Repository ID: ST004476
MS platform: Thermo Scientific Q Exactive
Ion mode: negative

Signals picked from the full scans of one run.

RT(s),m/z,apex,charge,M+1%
186,216.981,3.6e6,1,8
187,92.928,1.7e6,-,-
187,125.900,1.2e6,-,-
187,166.835,8.1e5,-,-
187,94.965,5.0e5,-,-
188,94.925,1.2e6,-,-
188,119.947,1.2e6,-,-
189,96.970,6.2e6,1,1
189,134.865,3.4e6,-,-
189,160.842,2.9e6,1,3
189,134.895,2.6e6,-,-
189,226.996,2.3e6,1,5
189,169.834,1.8e6,-,-
189,167.836,1.6e6,-,-
189,142.998,1.4e6,-,-
189,208.986,1.1e6,-,-
189,226.012,9.8e5,1,8
189,209.949,9.2e5,1,16
189,164.836,9.1e5,-,-
189,136.892,8.5e5,-,-
189,201.802,7.3e5,-,-
189,153.869,5.7e5,-,-
189,171.832,5.7e5,-,-
190,197.808,7.4e6,1,2
190,195.811,6.0e6,1,2
190,126.905,5.1e5,-,-
192,254.015,5.8e5,-,-
193,136.863,9.5e5,-,-
194,203.082,4.6e6,1,12
194,132.868,3.6e6,-,-
195,164.072,3.3e7,1,10
195,123.902,5.7e6,1,1
195,127.897,8.4e5,1,5
195,147.045,8.8e5,1,10
196,217.003,6.8e5,-,-
197,112.986,1.8e6,-,-
199,234.976,5.7e5,-,-
203,141.017,1.2e7,-,-
206,90.028,9.5e5,-,-
207,89.024,2.7e7,1,0
207,103.040,1.6e7,1,4
208,142.020,5.4e5,-,-
211,209.949,1.2e6,-,-
212,126.905,5.0e5,-,-
214,189.040,3.9e6,1,9
216,130.039,5.8e5,-,-
217,125.900,1.4e6,-,-
217,130.135,5.6e5,-,-
221,118.005,1.1e6,-,-
222,218.103,1.6e7,1,10
222,254.080,9.1e5,1,9
222,134.866,5.8e5,-,-
222,281.099,1.0e7,1,10
222,121.030,2.7e6,-,-
223,130.135,6.1e5,-,-
224,130.039,6.3e5,-,-
228,126.905,6.3e5,-,-
229,130.040,6.5e5,-,-
230,151.026,5.2e5,-,-
231,119.017,6.5e5,1,6
231,126.905,6.3e5,-,-
232,130.087,7.7e7,1,7
232,106.041,5.6e5,-,-
235,130.135,6.8e5,1,7
235,146.966,7.8e6,-,-
235,148.044,6.7e6,-,-
235,160.061,1.1e6,1,7
236,130.051,9.1e5,1,4
236,126.905,5.9e5,-,-
236,130.135,5.6e5,1,8
236,130.039,6.8e5,-,-
237,208.985,7.0e5,-,-
237,215.103,5.9e5,1,9
237,116.035,2.4e6,1,4
238,254.981,6.0e6,1,5
238,349.080,1.7e6,1,11
239,128.035,2.8e7,1,5
239,237.091,4.2e6,1,7
239,144.030,8.2e5,1,5
239,146.046,6.7e5,-,-
240,126.003,1.9e6,1,3
240,360.071,1.9e6,1,11
241,337.044,7.1e6,-,-
241,187.072,2.4e6,1,7
241,231.098,1.0e6,1,9
241,105.019,6.1e5,-,-
243,124.007,4.1e7,1,2
243,338.047,7.7e5,-,-
243,249.022,1.1e6,-,-
244,130.039,6.0e5,-,-
245,94.981,1.5e6,-,-
246,119.976,2.6e6,1,2
246,216.099,1.0e6,1,8
246,126.905,5.5e5,-,-
247,130.040,5.4e5,-,-
247,271.004,9.0e5,1,5
247,82.030,5.2e5,-,-
248,85.999,6.7e6,-,-
251,115.004,1.1e6,-,-
251,180.087,9.6e5,-,-
252,119.017,7.5e5,-,-
252,255.233,3.2e6,-,-
253,73.029,1.1e6,-,-
253,157.123,8.1e5,-,-
256,155.002,2.9e6,1,2
256,283.264,2.0e6,-,-
259,256.236,5.3e5,-,-
261,106.041,5.0e5,-,-
266,176.093,5.9e6,-,-
266,180.066,6.6e6,-,-
266,148.044,1.7e6,-,-
269,181.070,6.6e5,-,-
297,181.134,5.3e5,-,-
301,146.966,4.6e6,-,-
307,208.985,1.1e6,1,2
307,123.989,5.5e5,-,-
309,125.900,2.2e6,-,-
311,242.176,2.2e6,1,11
312,222.134,1.5e6,1,8
314,157.087,6.9e5,-,-
315,116.072,2.6e7,1,6
315,83.025,2.0e6,-,-
317,132.868,3.8e6,-,-
318,123.902,7.4e6,-,-
319,134.865,4.0e6,-,-
319,142.020,8.4e5,-,-
319,271.004,8.0e5,-,-
320,125.900,5.6e6,-,-
320,127.897,1.1e6,-,-
320,234.976,1.0e6,-,-
320,136.863,9.9e5,-,-
321,119.017,5.4e5,-,-
321,128.035,1.4e6,-,-
322,121.031,1.0e6,-,-
323,105.989,1.1e7,-,-
333,119.017,5.2e5,-,-
333,217.003,1.5e6,-,-
334,217.030,1.7e6,-,-
338,242.052,2.5e7,-,-
338,161.045,1.8e6,-,-
338,337.044,1.1e6,1,10
338,359.119,2.3e6,1,12
339,179.056,1.9e7,1,7
339,239.077,1.4e7,1,9
339,215.033,5.0e6,1,7
339,243.055,1.7e6,1,2
339,101.024,1.7e6,-,-
339,71.013,1.6e6,-,-
339,143.035,1.0e6,-,-
339,119.017,5.4e5,-,-
340,113.025,2.5e6,1,6
342,367.105,2.2e6,1,12
342,131.035,5.0e5,-,-
348,114.936,5.8e5,-,-
352,125.900,4.6e6,-,-
352,115.040,1.2e6,-,-
352,92.975,6.9e5,-,-
353,132.868,1.5e6,-,-
353,134.865,8.4e5,-,-
353,119.017,8.3e5,-,-
354,263.097,6.8e6,1,11
354,147.946,1.7e6,-,-
354,147.068,1.2e6,-,-
354,149.945,8.3e5,-,-
354,103.957,5.5e5,-,-
354,132.946,8.1e5,-,-
354,337.054,8.0e5,1,11
355,92.975,5.9e5,-,-
356,143.970,7.1e5,-,-
357,310.934,1.2e6,1,8
357,156.991,5.9e8,1,4
357,254.968,4.1e7,1,6
357,352.945,3.4e7,1,7
357,450.922,1.1e7,1,11
357,548.898,3.0e6,1,14
357,142.975,2.0e6,1,4
357,646.875,1.0e6,1,15
357,336.971,7.2e5,-,-
359,157.054,4.6e6,-,-
359,158.970,5.7e5,-,-
359,452.901,5.7e5,-,-
360,408.911,7.1e5,1,11
361,85.999,5.7e5,-,-
363,159.965,6.8e5,-,-
364,73.029,6.4e5,-,-
365,120.038,1.3e6,-,-
365,119.017,1.0e6,-,-
365,147.946,2.4e6,-,-
365,179.038,1.2e6,1,7
365,149.945,1.2e6,-,-
365,103.957,7.7e5,-,-
365,126.905,5.0e5,-,-
367,125.899,1.0e6,-,-
368,85.999,2.6e6,-,-
369,127.897,7.5e5,-,-
369,134.865,2.0e6,-,-
369,112.986,9.1e5,-,-
369,83.025,8.5e5,1,3
370,105.989,9.9e6,-,-
370,123.902,5.5e6,-,-
